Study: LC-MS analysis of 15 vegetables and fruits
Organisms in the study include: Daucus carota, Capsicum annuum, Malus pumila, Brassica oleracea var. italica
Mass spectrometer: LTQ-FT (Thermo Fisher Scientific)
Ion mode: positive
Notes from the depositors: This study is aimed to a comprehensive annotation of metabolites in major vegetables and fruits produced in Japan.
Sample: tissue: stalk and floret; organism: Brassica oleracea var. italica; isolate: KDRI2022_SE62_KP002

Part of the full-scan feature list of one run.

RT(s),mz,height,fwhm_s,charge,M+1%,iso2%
5031,1039.431,2.5e4,21,-,-,-
5031,611.606,2.3e4,15,-,-,-
5031,563.833,2.2e4,38,-,-,-
5031,1120.615,2.1e4,38,-,-,-
5031,520.622,1.3e4,30,-,-,-
5034,1114.618,6.5e4,27,1,69,-
5034,748.642,4.5e4,42,-,-,-
5034,181.122,2.5e4,23,-,-,-
5034,670.708,2.4e4,56,-,-,-
5038,615.792,3.2e4,70,-,-,-
5038,610.566,2.7e4,52,-,-,-
5038,613.689,2.0e4,48,-,-,-
5038,676.600,2.0e4,49,-,-,-
5042,832.625,8.9e4,38,1,45,-
5042,598.317,2.3e4,36,-,-,-
5042,676.590,1.7e4,25,-,-,-
5042,454.101,1.4e4,18,-,-,-
5046,671.962,4.0e4,52,-,-,-
5046,964.821,3.9e4,52,-,-,-
5046,295.636,2.4e4,18,-,-,-
5046,393.240,1.6e4,28,-,-,-
5046,673.636,1.5e4,25,-,-,-
5050,436.282,8.4e4,25,-,-,-
5050,1360.861,5.5e4,18,-,-,-
5050,481.254,3.6e4,18,-,-,-
5050,454.212,3.2e4,18,-,-,-
5050,508.341,2.0e4,41,-,-,-
5050,476.274,1.8e4,26,-,-,-
5052,351.252,3.2e4,24,-,-,-
5052,454.428,1.2e4,18,-,-,-
5052,519.330,9.2e3,20,-,-,-
5052,658.338,8.9e3,43,-,-,-
5056,335.258,1.2e5,42,1,26,-
5060,312.362,3.3e4,17,-,-,-
5060,458.312,1.4e4,25,-,-,-
5064,612.315,8.5e4,46,1,33,-
5064,423.274,4.2e4,19,-,-,-
5064,1189.566,2.9e4,24,-,-,-
5064,518.326,1.8e4,94,-,-,-
5069,633.240,2.2e4,32,-,-,-
5069,617.269,1.9e4,33,-,-,-
5075,673.324,7.2e4,24,1,37,-
5075,492.307,2.0e4,28,-,-,-
5075,475.297,1.6e4,65,-,-,-
5075,435.251,8.5e3,114,-,-,-
5080,522.283,8.3e4,37,1,26,-
5080,657.329,2.4e4,358,-,-,-
5080,705.313,2.1e4,19,-,-,-
5080,1074.595,2.0e4,24,-,-,-
5080,339.289,2.0e4,37,-,-,-
5080,617.428,8.0e3,41,-,-,-
5084,723.426,9.0e3,25,-,-,-
5084,543.368,7.9e3,22,-,-,-
5088,902.511,2.3e4,17,-,-,-
5097,412.250,8.1e3,22,-,-,-
5097,512.270,7.8e3,45,-,-,-
5097,285.224,7.2e3,40,-,-,-
5101,376.287,1.3e4,104,-,-,-
5101,397.217,7.4e3,109,-,-,-
5105,1381.104,9.3e3,31,-,-,-
5112,391.284,1.2e4,261,-,-,-
5112,617.421,9.1e3,64,-,-,-
5112,357.245,7.2e3,79,-,-,-
5112,390.303,7.0e3,40,-,-,-
5117,674.478,1.7e4,26,-,-,-
5117,656.389,1.6e4,22,-,-,-
5121,489.260,1.0e4,41,-,-,-
5121,381.244,8.4e3,77,-,-,-
5124,615.795,1.1e4,25,-,-,-
5124,863.500,7.5e3,19,-,-,-
5124,387.193,7.2e3,26,-,-,-
5124,271.188,7.1e3,48,-,-,-
5128,721.404,9.2e3,95,-,-,-
5128,864.493,8.5e3,39,-,-,-
5131,372.273,1.1e4,55,-,-,-
5131,458.306,8.5e3,29,-,-,-
5131,560.326,8.2e3,22,-,-,-
5133,405.203,3.3e4,42,1,29,-
5133,902.511,2.5e4,19,1,52,-
5133,405.263,1.9e4,22,-,-,-
5133,907.456,1.5e4,15,-,-,-
5133,561.380,1.3e4,27,-,-,-
5133,441.285,9.7e3,12,-,-,-
5133,923.437,9.6e3,22,-,-,-
5133,543.365,8.5e3,15,-,-,-
5133,1127.640,8.3e3,22,-,-,-
5133,933.564,8.3e3,48,-,-,-
5136,853.454,4.2e4,32,1,42,16
5136,674.483,1.8e4,35,-,-,-
5136,329.288,1.1e4,345,-,-,-
5136,641.438,9.0e3,39,-,-,-
5139,848.499,6.6e4,33,1,49,-
5139,813.463,3.5e4,22,-,-,-
5139,869.428,3.3e4,28,1,33,21
5139,651.412,3.3e4,28,1,46,-
5139,534.323,2.4e4,12,-,-,-
5139,489.358,1.5e4,37,-,-,-
5139,634.411,8.7e3,25,-,-,-
5139,609.452,7.3e3,72,-,-,-
5143,550.315,2.5e4,35,1,37,-
5143,633.398,2.4e4,22,-,-,-
5143,843.096,1.7e4,37,-,-,-
5143,449.265,1.6e4,110,1,42,-
5143,513.306,1.2e4,22,-,-,-
5143,507.366,7.3e3,12,-,-,-
5146,307.226,1.5e4,25,-,-,-
5146,746.469,1.1e4,19,-,-,-
5146,983.558,9.2e3,71,-,-,-
5150,325.237,2.4e4,22,-,-,-
5150,323.240,1.4e4,132,-,-,-
5150,863.488,1.0e4,48,-,-,-
5150,819.484,9.1e3,22,-,-,-
5150,394.299,7.9e3,94,-,-,-
5150,639.552,7.6e3,44,-,-,-
5155,412.252,1.2e5,27,1,15,-
5155,468.307,3.6e4,27,-,-,-
5155,343.227,2.5e4,35,-,-,-
5155,859.504,2.2e4,23,-,-,-
5155,539.318,1.5e4,23,-,-,-
5155,337.273,1.2e4,52,-,-,-
5155,881.490,9.5e3,33,-,-,-
5155,517.382,7.7e3,23,-,-,-
5161,355.284,2.8e4,27,-,-,-
5161,499.327,2.0e4,30,-,-,-
5161,535.360,1.7e4,22,-,-,-
5161,967.426,1.0e4,54,-,-,-
5161,563.832,9.4e3,33,-,-,-
5165,473.347,6.2e4,23,1,23,-
5165,424.276,1.3e4,23,-,-,-
5169,508.340,7.1e4,57,1,27,-
5169,496.339,9.2e3,22,-,-,-
5169,670.703,9.2e3,33,-,-,-
5169,438.240,8.9e3,114,-,-,-
5169,934.563,8.7e3,32,-,-,-
5169,299.240,7.1e3,294,-,-,-
5172,462.296,2.4e4,27,-,-,-
5172,671.960,1.8e4,154,-,-,-
5172,964.820,1.5e4,39,-,-,-
5176,750.202,2.3e4,193,-,-,-
5176,748.640,2.0e4,125,-,-,-
5176,928.574,1.0e4,24,-,-,-
5176,288.130,1.0e4,18,-,-,-
5176,408.276,8.6e3,27,-,-,-
5179,339.289,6.1e4,27,1,25,-
5179,480.417,1.5e4,31,-,-,-
5179,480.236,1.5e4,23,-,-,-
5179,507.268,1.5e4,19,-,-,-
5179,502.291,1.2e4,27,-,-,-
5183,651.411,2.7e4,27,1,38,-
5183,813.459,2.0e4,24,1,67,-
5183,663.456,1.3e4,114,-,-,-
5183,463.302,9.7e3,23,-,-,-
5183,611.603,8.8e3,152,-,-,-
5183,480.157,7.7e3,31,-,-,-
5188,848.499,3.8e4,31,-,-,-
5188,853.452,2.2e4,27,1,44,-
5188,962.240,1.5e4,161,-,-,-
5188,507.366,1.0e4,31,-,-,-
5192,546.357,1.6e4,33,-,-,-
5192,291.196,1.2e4,20,-,-,-
5192,518.262,1.0e4,39,-,-,-
5196,859.496,1.9e4,20,-,-,-
5200,427.306,9.5e3,16,-,-,-
5200,676.596,8.9e3,100,-,-,-
5200,512.274,8.8e3,36,-,-,-
5203,343.227,2.5e4,28,-,-,-
5203,409.295,2.1e4,24,-,-,-
5203,409.229,8.3e3,28,-,-,-
5203,450.266,7.1e3,59,-,-,-
5208,658.331,9.9e3,199,-,-,-
5212,614.441,3.1e4,24,1,48,-
5212,627.281,2.8e4,24,-,-,-
5212,863.493,1.1e4,52,-,-,-
5212,654.430,8.1e3,21,-,-,-
5215,851.346,1.3e4,113,-,-,-
5219,528.318,5.6e4,25,1,36,-
5219,325.255,9.9e3,64,-,-,-
5224,423.274,7.0e4,69,1,23,-
5224,366.264,1.5e4,22,-,-,-
5224,255.232,1.2e4,34,-,-,-
5224,639.561,8.8e3,41,-,-,-
5224,1381.076,7.5e3,46,-,-,-
5228,275.200,6.9e4,27,1,19,-
5228,315.193,1.6e4,22,-,-,-
5228,458.311,1.1e4,30,-,-,-
5233,550.315,1.8e4,23,-,-,-
5237,355.284,3.2e4,28,-,-,-
5237,555.291,2.1e4,28,-,-,-
5237,539.320,1.8e4,19,-,-,-
5242,473.347,5.7e4,29,1,34,-
5242,959.680,1.1e4,38,-,-,-
5247,529.314,1.0e4,19,-,-,-
5252,633.489,3.2e4,28,1,46,-
5252,674.481,2.3e4,182,-,-,-
5252,381.244,9.2e3,78,-,-,-
5252,653.520,7.8e3,38,-,-,-
5257,619.512,7.2e4,28,1,49,-
5257,307.227,6.4e4,28,1,21,-
5257,233.190,4.1e4,28,-,-,-
5257,409.295,2.4e4,28,-,-,-
5257,670.711,9.6e3,144,-,-,-
5257,846.065,8.8e3,26,-,-,-
5257,839.168,8.4e3,42,-,-,-
5261,690.550,1.4e4,33,-,-,-
5261,381.001,8.7e3,38,-,-,-
5261,271.188,7.2e3,89,-,-,-
5261,357.244,6.9e3,88,-,-,-
5266,506.325,1.6e4,26,-,-,-
5266,633.245,1.6e4,65,-,-,-
5266,617.269,1.3e4,37,-,-,-
5266,574.318,8.4e3,37,-,-,-
5266,613.307,7.9e3,46,-,-,-
5270,1090.617,1.2e4,16,-,-,-
5270,335.258,1.2e4,52,-,-,-
5274,1062.586,2.7e4,27,-,-,-
5278,712.426,6.6e4,23,1,40,17
5278,733.356,4.8e4,23,1,41,-
5278,717.381,4.1e4,23,-,-,-
5278,612.314,3.0e4,56,1,31,-
5278,515.336,2.0e4,19,-,-,-
5278,726.444,1.3e4,19,-,-,-
5283,534.356,7.8e4,37,1,29,-
5283,344.316,1.0e4,34,-,-,-
5289,279.232,1.0e5,30,1,22,-
5289,522.283,4.7e4,50,1,28,-
5289,571.290,8.2e3,34,-,-,-
5289,736.599,7.7e3,52,-,-,-
5294,680.481,1.2e4,138,-,-,-
5299,627.281,2.4e4,23,-,-,-
5299,337.274,2.2e4,145,-,-,-
5299,1127.628,1.1e4,46,-,-,-
5299,512.274,1.0e4,75,-,-,-
5303,624.439,7.8e4,45,1,43,-
5307,463.282,4.8e4,130,-,-,-
5307,663.450,1.6e4,132,-,-,-
5312,630.376,2.1e4,29,-,-,-
5312,741.436,1.2e4,87,-,-,-
5312,723.430,7.2e3,55,-,-,-
5316,580.327,2.1e4,28,-,-,-
5316,748.641,1.7e4,125,-,-,-
5316,851.354,1.2e4,101,-,-,-
5316,352.197,9.6e3,33,-,-,-
5316,676.596,9.3e3,162,-,-,-
5316,494.325,8.7e3,38,-,-,-
5316,670.705,8.5e3,100,-,-,-
5316,381.243,7.2e3,78,-,-,-
5320,619.512,8.7e4,24,1,47,-
5320,233.190,3.3e4,29,-,-,-
5320,473.346,1.5e4,20,-,-,-
5320,964.821,1.5e4,92,-,-,-
5320,633.491,1.1e4,24,-,-,-
5320,494.320,7.4e3,58,-,-,-
5324,671.962,1.7e4,107,-,-,-
5324,307.226,1.6e4,33,-,-,-
5324,321.242,1.5e4,29,-,-,-
5328,690.532,1.3e4,26,-,-,-
5328,1002.605,1.2e4,37,-,-,-
5328,640.559,8.9e3,87,-,-,-
5332,464.285,1.7e4,139,-,-,-
5337,395.290,9.2e3,18,-,-,-
5337,1073.319,7.4e3,76,-,-,-
5342,679.348,6.3e4,25,1,33,-
5342,672.431,1.1e4,17,-,-,-
5344,658.416,1.1e5,29,1,38,16
5344,663.370,6.1e4,29,1,35,-
5344,623.380,5.0e4,29,-,-,-
5344,605.369,3.6e4,25,1,38,-
5344,297.242,1.6e4,132,-,-,-
5344,461.326,1.6e4,25,-,-,-
5344,959.667,1.3e4,53,-,-,-
5344,479.339,7.0e3,17,-,-,-
5349,814.531,9.2e3,44,-,-,-
5349,849.382,8.1e3,21,-,-,-
5353,489.358,1.3e4,24,-,-,-
5353,512.328,1.0e4,15,-,-,-
5353,686.195,7.0e3,49,-,-,-
5356,669.421,2.6e4,21,1,45,-
5356,746.468,2.1e4,27,-,-,-
5356,686.449,1.7e4,21,-,-,-
5356,691.393,1.1e4,19,-,-,-
5360,522.356,3.0e4,40,1,36,-
5360,664.460,2.1e4,45,-,-,-
5360,702.450,1.2e4,19,-,-,-
5360,751.434,9.2e3,19,-,-,-
5363,271.227,1.5e4,32,-,-,-
5363,352.303,7.3e3,85,-,-,-
5366,630.376,1.1e4,31,-,-,-
5366,391.282,9.2e3,24,-,-,-
5366,409.217,9.2e3,24,-,-,-
5368,425.290,2.1e4,32,1,35,-
5368,596.432,1.7e4,32,-,-,-
5368,511.301,1.3e4,89,-,-,-
5368,964.829,1.1e4,38,-,-,-
5368,741.429,9.3e3,46,-,-,-
5368,685.209,8.3e3,32,-,-,-
5371,506.324,8.7e4,29,1,31,-
5371,751.766,7.6e3,40,-,-,-
5373,357.300,1.3e4,25,-,-,-
5373,423.311,1.0e4,29,-,-,-
5373,721.408,7.2e3,25,-,-,-
5377,641.299,1.4e4,20,-,-,-
5377,842.510,9.7e3,29,-,-,-
5377,743.475,8.4e3,32,-,-,-
5381,639.555,1.3e4,137,-,-,-
5385,651.424,1.2e4,19,-,-,-
5385,634.418,1.0e4,14,-,-,-
5385,512.277,8.9e3,86,-,-,-
5385,283.263,8.8e3,141,-,-,-
5388,667.606,1.5e4,153,-,-,-
5388,685.201,9.2e3,19,-,-,-
5388,281.247,8.7e3,87,-,-,-
5392,300.289,1.7e4,64,-,-,-
5392,826.529,1.1e4,123,-,-,-
5395,644.588,1.3e4,120,-,-,-
5395,283.282,8.5e3,38,-,-,-
5399,468.308,1.2e5,34,1,27,-
5399,684.203,1.4e4,116,-,-,-
5399,694.490,9.6e3,38,-,-,-
5405,277.216,5.4e4,27,-,-,-
5405,295.227,4.0e4,27,-,-,-
5405,487.297,9.1e3,44,-,-,-
5419,546.319,2.0e4,31,-,-,-
5423,1018.627,6.3e4,28,2,106,-
5423,523.299,6.0e4,59,1,49,-
5423,748.640,3.3e4,66,-,-,-
5423,496.458,3.0e4,60,-,-,-
5423,610.566,2.9e4,76,-,-,-
5423,534.357,2.7e4,59,-,-,-
5423,496.174,1.7e4,45,-,-,-
5423,496.567,1.3e4,50,-,-,-
5423,522.803,1.2e4,36,-,-,-
5423,496.663,8.1e3,23,-,-,-
5429,808.625,1.1e5,55,1,57,25
5429,675.747,5.6e4,75,-,-,-
5429,614.737,5.5e4,81,-,-,-
5429,612.644,5.4e4,76,-,-,-
5429,750.202,4.8e4,76,-,-,-
5429,770.966,4.3e4,50,2,76,-
5429,747.088,4.1e4,42,-,-,-
5429,964.826,3.2e4,54,-,-,-
5429,671.963,2.7e4,65,-,-,-
5429,316.659,2.5e4,45,-,-,-
5429,846.060,2.2e4,50,-,-,-
5429,770.461,1.8e4,49,-,-,-
5429,496.065,1.1e4,31,-,-,-
5429,497.526,1.1e4,27,-,-,-
5429,992.363,8.4e3,27,-,-,-
5429,496.709,7.5e3,36,-,-,-
5433,518.320,5.1e4,76,1,33,-
5433,843.094,4.4e4,76,-,-,-
5433,496.247,3.7e4,55,-,-,-
5433,615.790,2.8e4,65,-,-,-
5433,497.282,2.4e4,55,1,40,-
5433,613.691,1.8e4,69,-,-,-
5433,1069.642,1.8e4,36,-,-,-
5433,496.520,1.5e4,56,-,-,-
5433,478.328,1.5e4,60,-,-,-
5433,496.111,1.2e4,50,2,73,-
5433,496.543,1.1e4,45,-,-,-
5433,496.590,9.4e3,45,-,-,-
5433,496.017,9.0e3,31,-,-,-
5437,574.317,4.6e4,81,1,40,-
5437,523.802,3.2e4,49,2,93,-
5437,1013.658,1.7e4,55,-,-,-
5437,745.534,1.3e4,36,-,-,-
5437,515.808,8.8e3,31,-,-,-
5441,1018.127,2.0e4,54,-,-,-
5446,959.678,2.1e4,109,-,-,-
5446,663.464,1.5e4,36,-,-,-
5450,534.295,5.7e4,85,1,31,-
5450,533.348,3.0e4,23,-,-,-
5450,712.428,2.8e4,19,-,-,-
5450,520.343,9.0e3,19,-,-,-
5455,505.291,1.1e4,24,-,-,-
5475,282.279,7.7e4,31,-,-,-
5475,300.289,1.9e4,31,-,-,-
5475,437.375,1.5e4,21,-,-,-
5475,502.238,1.1e4,65,-,-,-
5480,295.227,4.6e4,24,-,-,-
5480,277.216,3.7e4,24,-,-,-
5480,596.432,3.1e4,28,-,-,-
5480,614.441,2.7e4,19,-,-,-
5480,589.462,2.1e4,19,-,-,-
5485,277.180,1.9e4,24,-,-,-
5485,171.076,7.4e3,154,-,-,-
5491,414.267,5.0e4,26,1,31,-
5491,663.451,1.6e4,39,-,-,-
5491,346.281,8.2e3,44,-,-,-
5494,657.337,1.6e4,26,-,-,-
5498,329.288,1.0e4,206,-,-,-
5498,839.167,8.2e3,65,-,-,-
5501,663.373,3.3e4,25,-,-,-
5504,658.416,1.0e5,29,1,33,-
5504,602.389,6.9e4,25,1,34,-
5504,679.345,5.0e4,29,1,37,-
5504,567.352,2.9e4,27,-,-,-
5504,479.336,2.6e4,29,1,41,-
5504,461.326,2.2e4,23,-,-,-
5504,510.365,1.5e4,31,-,-,-
5504,331.283,1.4e4,16,-,-,-
